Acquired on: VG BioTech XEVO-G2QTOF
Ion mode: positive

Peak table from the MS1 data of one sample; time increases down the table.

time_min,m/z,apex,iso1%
11.80,234.964,5.1e2,-
11.80,207.160,4.1e2,-
11.80,391.282,4.0e2,-
11.80,354.406,5.7e2,-
11.82,236.963,5.2e2,-
11.82,354.410,6.9e2,-
11.83,236.144,6.5e2,26
11.83,289.143,4.5e2,-
11.83,111.091,4.2e2,-
11.83,245.112,5.2e2,-
11.83,234.965,5.3e2,-
11.83,289.138,3.9e2,-
11.85,234.963,4.2e2,-
11.85,251.186,3.7e2,-
11.85,254.154,5.0e2,29
11.86,207.157,4.7e2,-
11.86,234.966,4.1e2,-
11.86,245.116,5.7e2,-
11.87,236.961,5.5e2,-
11.87,245.117,6.4e2,-
11.87,207.160,4.7e2,-
11.89,236.965,4.2e2,-
11.89,321.315,9.4e2,27
11.90,182.191,3.8e2,-
11.90,367.187,3.7e2,-
11.90,289.140,4.3e2,-
11.92,182.189,3.8e2,-
11.93,254.156,4.7e2,-
11.93,146.980,8.1e2,-
11.94,207.158,4.9e2,-
11.94,234.963,4.9e2,-
11.94,354.410,6.3e2,-
11.94,236.962,5.6e2,-
11.94,245.115,7.6e2,-
11.96,130.159,8.4e2,-
11.96,79.021,4.2e2,-
11.97,354.415,4.9e2,-
11.97,289.136,3.6e2,-
11.97,793.545,8.0e2,-
11.97,772.611,3.6e2,-
11.97,254.153,5.2e2,-
11.98,793.530,7.6e2,-
11.98,111.092,4.1e2,-
11.98,728.580,3.9e2,-
11.99,79.022,4.6e2,-
11.99,837.569,8.4e2,-
11.99,354.405,5.3e2,-
11.99,881.597,5.2e2,-
11.99,236.143,7.3e2,23
12.00,816.641,4.6e2,48
12.00,242.283,3.7e2,-
12.00,794.549,5.7e2,-
12.00,349.179,3.6e2,-
12.00,354.410,8.9e2,23
12.00,793.545,1.1e3,-
12.00,750.529,5.6e2,-
12.01,837.593,4.0e2,49
12.02,728.587,5.7e2,51
12.02,254.158,5.4e2,-
12.02,706.492,5.2e2,36
12.03,236.962,5.0e2,-
12.03,207.160,4.9e2,-
12.03,684.565,6.6e2,-
12.03,794.537,4.5e2,-
12.03,750.509,3.6e2,-
12.03,837.572,1.0e3,-
12.04,772.610,6.3e2,-
12.04,254.154,4.4e2,-
12.04,705.498,9.9e2,-
12.04,749.536,6.2e2,46
12.04,640.537,6.1e2,-
12.04,573.417,5.9e2,-
12.04,837.560,5.0e2,-
12.04,685.557,3.7e2,-
12.04,728.591,5.5e2,-
12.04,816.635,4.3e2,-
12.05,338.344,5.2e2,-
12.05,706.497,4.4e2,-
12.05,684.578,3.7e2,-
12.06,573.407,4.5e2,-
12.06,338.334,4.2e2,-
12.06,705.490,9.2e2,-
12.06,552.490,4.8e2,-
12.06,750.520,4.5e2,-
12.06,617.441,6.9e2,-
12.06,661.457,5.3e2,-
12.06,794.545,3.9e2,-
12.07,837.572,8.6e2,-
12.07,749.527,7.0e2,-
12.07,684.561,5.8e2,-
12.07,662.472,3.6e2,53
12.08,596.505,4.3e2,39
12.08,573.413,4.3e2,-
12.08,684.566,4.1e2,-
12.08,170.097,3.6e2,-
12.08,640.536,6.1e2,-
12.08,289.143,4.2e2,-
12.08,728.587,5.8e2,-
12.08,236.143,5.8e2,-
12.09,354.405,4.6e2,-
12.09,79.022,4.6e2,-
12.09,254.152,5.2e2,-
12.09,242.284,4.0e2,-
12.09,251.185,3.8e2,-
12.10,573.406,3.8e2,-
12.10,749.505,3.9e2,-
12.11,427.368,4.2e2,-
12.11,242.283,3.9e2,-
12.11,617.450,4.4e2,37
12.11,749.522,4.1e2,-
12.12,354.410,6.1e2,-
12.12,465.329,6.7e2,-
12.12,236.143,6.3e2,-
12.12,235.182,4.3e2,-
12.12,661.474,4.2e2,-
12.12,428.377,3.6e2,-
12.13,124.087,4.7e2,-
12.13,338.342,4.5e2,-
12.13,171.148,7.4e2,-
12.13,465.338,5.3e2,-
12.13,529.386,4.4e2,-
12.13,289.142,4.8e2,-
12.14,338.341,5.0e2,-
12.15,428.379,3.8e2,-
12.15,236.962,6.2e2,-
12.16,254.155,4.8e2,-
12.16,354.403,4.7e2,-
12.16,472.439,4.0e2,-
12.16,251.186,3.8e2,-
12.16,185.117,3.6e2,-
12.17,245.116,6.6e2,-
12.17,207.159,5.2e2,-
12.17,111.091,3.7e2,-
12.18,354.409,5.7e2,-
12.18,245.112,4.7e2,-
12.18,338.346,4.3e2,-
12.19,465.332,6.9e2,26
12.20,427.371,5.5e2,-
12.20,207.159,4.2e2,-
12.21,354.412,6.3e2,-
12.22,236.146,5.3e2,-
12.23,254.153,5.4e2,-
12.23,245.114,6.2e2,-
12.23,234.963,6.6e2,-
12.23,354.408,6.2e2,-
12.23,182.190,3.9e2,-
12.24,236.962,7.3e2,-
12.25,338.341,4.2e2,-
12.25,289.142,3.8e2,-
12.26,245.116,5.7e2,-
12.26,182.191,4.2e2,-
12.26,79.021,4.0e2,-
12.28,234.965,6.0e2,-
12.29,391.285,4.0e2,-
12.29,111.093,3.7e2,-
12.30,354.408,6.8e2,-
12.30,171.149,6.2e2,-
12.31,245.116,5.8e2,-
12.32,236.144,6.0e2,26
12.32,207.160,5.0e2,-
12.33,79.022,3.6e2,-
12.33,245.111,5.3e2,-
12.33,245.117,5.2e2,-
12.35,289.143,5.0e2,-
12.35,354.408,6.7e2,-
12.36,171.149,7.5e2,-
12.36,236.963,8.6e2,-
12.36,124.087,6.3e2,-
12.37,354.410,6.7e2,-
12.38,79.022,4.0e2,-
12.39,111.091,3.6e2,-
12.40,254.149,4.2e2,-
12.41,354.403,4.3e2,-
12.41,171.152,5.4e2,-
12.42,242.284,3.8e2,-
12.42,153.138,7.9e2,-
12.42,207.158,4.9e2,-
12.43,251.186,4.1e2,-
12.44,254.155,6.1e2,-
12.45,366.372,4.8e2,32
12.45,182.192,4.0e2,-
12.45,234.964,7.5e2,-
12.45,245.116,6.4e2,-
12.45,354.414,5.5e2,-
12.46,236.144,6.3e2,-
12.46,289.143,4.9e2,-
12.49,536.162,3.9e2,-
12.49,236.965,5.8e2,-
12.49,242.285,4.5e2,-
12.50,254.156,3.8e2,-
12.50,111.092,4.4e2,-
12.50,236.144,6.5e2,-
12.50,245.113,5.4e2,-
12.51,245.116,7.0e2,-
12.51,354.409,7.0e2,-
12.51,234.965,5.3e2,-
12.52,245.116,5.4e2,-
12.52,340.358,5.1e2,-
12.52,207.157,4.5e2,-
12.52,254.158,4.4e2,-
12.52,289.142,4.2e2,-
12.53,171.149,6.1e2,-
12.53,236.964,7.4e2,-
12.55,153.140,6.1e2,-
12.55,354.408,7.1e2,-
12.55,245.118,5.7e2,-
12.56,335.195,3.8e2,-
12.57,354.401,3.8e2,-
12.57,236.964,5.7e2,-
12.57,207.159,4.9e2,15
12.58,242.284,3.9e2,-
12.58,103.955,3.7e2,-
12.58,245.115,6.9e2,-
12.58,251.183,4.5e2,-
12.59,236.140,6.7e2,-
12.60,251.187,3.7e2,-
12.60,234.963,7.8e2,-
12.60,245.109,3.9e2,-
12.60,182.190,5.3e2,-
12.61,103.130,4.2e2,-
12.61,207.157,3.8e2,-
12.61,111.091,4.2e2,-
12.61,289.139,4.0e2,-
12.61,254.153,8.2e2,-
12.62,171.151,6.0e2,-
12.64,251.183,4.1e2,-
12.64,111.093,4.2e2,-
12.64,234.967,6.2e2,-
12.66,245.111,4.6e2,-
12.67,182.190,4.8e2,-
12.67,104.107,4.3e2,-
12.67,124.089,3.7e2,-
12.67,236.143,6.8e2,-
12.67,289.143,4.3e2,-
12.68,254.155,5.5e2,-
12.68,171.148,5.5e2,-
12.68,245.117,5.0e2,-
12.69,289.146,3.7e2,-
12.70,236.963,6.4e2,-
12.70,245.113,5.2e2,-
12.71,236.150,3.7e2,-
12.71,245.119,3.6e2,-
12.72,289.142,4.1e2,-
12.72,79.021,3.8e2,-
12.72,236.963,7.7e2,-
12.72,207.161,4.1e2,-
12.73,289.139,3.7e2,-
12.73,111.091,9.4e2,-
12.73,124.087,7.6e2,-
12.73,236.143,5.7e2,-
12.75,251.185,4.2e2,-
12.75,234.962,4.8e2,-
12.77,219.948,8.2e2,-
12.77,391.042,3.7e2,-
12.77,183.976,1.0e3,-
12.77,341.899,9.0e2,-
12.77,188.022,6.5e2,-
12.77,286.910,5.2e2,-
12.77,449.106,4.0e2,-
12.77,182.022,6.9e2,-
12.77,160.096,6.6e2,-
12.77,113.107,5.5e2,-
12.77,392.040,5.2e2,-
12.77,383.925,4.5e2,-
12.77,146.994,3.8e2,-
12.78,176.091,9.2e2,-
12.78,160.098,8.5e2,-
12.78,137.964,8.4e2,-
12.78,183.962,8.0e2,-
12.78,91.009,6.2e2,-
12.78,221.994,5.2e2,-
12.78,88.077,4.7e2,-
12.78,225.989,4.1e2,-
12.78,127.967,3.7e2,-
12.78,343.922,1.0e3,-
12.78,445.044,7.7e2,-
12.78,179.995,5.8e2,-
12.78,127.039,5.6e2,-
12.78,345.925,3.9e2,-
12.78,274.901,4.3e2,-
12.78,200.023,3.9e2,-
12.79,94.045,8.7e2,-
12.79,220.538,6.1e2,-
12.79,180.948,5.7e2,-
12.79,341.903,5.3e2,-
12.79,295.890,5.0e2,-
12.79,160.025,4.9e2,-
12.79,445.052,8.1e2,-
12.79,153.958,6.4e2,-
12.79,353.088,5.5e2,-
12.79,231.974,4.1e2,-
12.79,315.929,3.8e2,-
12.79,130.049,5.5e2,-
12.79,110.008,4.7e2,-
12.79,89.007,4.4e2,-
12.79,202.996,3.8e2,-
12.79,180.005,6.7e2,-
12.79,180.945,5.7e2,-
12.79,304.891,5.7e2,-
12.79,129.514,5.6e2,-
12.79,291.975,4.1e2,-
12.79,182.022,3.8e2,-
12.79,160.985,3.6e2,-
12.79,332.921,3.6e2,-
12.79,109.522,1.1e3,-
12.79,99.969,8.3e2,-
12.79,190.977,6.1e2,-
12.79,332.918,5.8e2,-
12.79,148.060,5.3e2,-
12.79,130.511,3.7e2,-
12.80,132.531,9.4e2,-
12.80,265.886,6.3e2,-
12.80,138.978,5.9e2,-
12.80,334.903,4.1e2,-
12.80,295.875,3.8e2,-
12.80,143.981,1.1e3,-
12.80,92.503,7.9e2,-
12.80,117.959,6.9e2,-
12.80,144.987,6.2e2,-
12.80,92.004,5.7e2,-
12.80,334.911,5.3e2,-
12.80,243.884,5.0e2,-
12.80,289.980,6.8e2,-
12.80,100.510,5.4e2,-
12.80,341.899,5.4e2,-
12.80,174.956,5.1e2,-
12.80,101.964,4.2e2,-
12.80,285.920,3.7e2,-
12.80,141.958,8.9e2,-
12.80,125.971,6.9e2,-
12.80,158.004,5.7e2,-
12.80,89.008,5.6e2,-
12.80,174.959,4.6e2,-
12.80,176.952,4.3e2,-
12.80,263.891,3.8e2,-
12.80,81.520,3.7e2,-
12.80,98.961,7.6e2,-
12.80,138.980,7.3e2,-
12.80,125.986,6.9e2,-
12.80,226.009,3.8e2,-
12.81,99.512,1.1e3,-
12.81,102.034,8.5e2,-
12.81,201.975,9.8e2,-
12.81,203.971,4.0e2,-
12.81,256.914,9.8e2,-
12.81,180.949,4.0e2,-
12.81,258.910,5.4e2,-
12.81,113.518,5.2e2,-
12.81,167.012,6.5e2,-
12.81,126.968,5.3e2,-
12.83,160.982,5.4e2,-
12.83,181.989,4.3e2,-
12.84,91.007,5.1e2,-
12.84,169.978,6.1e2,-
12.84,109.519,3.6e2,-
12.85,302.898,3.6e2,-
12.85,158.001,7.6e2,-
12.85,183.963,3.8e2,-
12.86,256.915,6.8e2,-
12.86,130.009,4.2e2,-
12.86,258.911,4.1e2,-
12.86,158.988,3.9e2,-
12.86,147.931,3.7e2,-
12.87,154.962,4.0e2,-
12.87,130.492,7.4e2,-
12.87,153.958,3.6e2,-
12.88,151.006,3.6e2,-
12.88,130.007,6.6e2,-
12.88,151.980,4.4e2,-
12.88,140.951,7.6e2,-
12.88,282.908,6.2e2,-
12.88,125.963,4.4e2,-
12.88,108.962,4.3e2,-
12.88,130.966,3.8e2,-
12.88,143.039,5.3e2,-
12.88,224.986,4.1e2,-
12.88,102.013,3.9e2,-
12.89,158.003,1.1e3,10
12.89,110.519,5.7e2,-
12.89,166.984,4.1e2,-
12.89,178.991,7.0e2,-
12.89,174.955,5.8e2,-
12.89,91.506,4.1e2,-
12.90,172.956,7.8e2,-
12.90,186.981,6.3e2,-
12.90,186.960,5.8e2,-
12.91,201.975,4.1e2,-
12.92,199.974,3.6e2,-
12.92,256.917,1.0e3,-
12.92,160.983,4.9e2,-
12.92,313.815,3.6e2,-
12.92,113.019,4.8e2,-
12.92,243.883,4.3e2,-
12.92,258.885,4.4e2,-
12.92,353.835,3.9e2,-
12.92,354.842,6.9e2,-
12.93,341.810,6.8e2,-
12.93,242.886,5.2e2,-
12.93,249.913,4.7e2,-
12.93,160.980,3.8e2,-
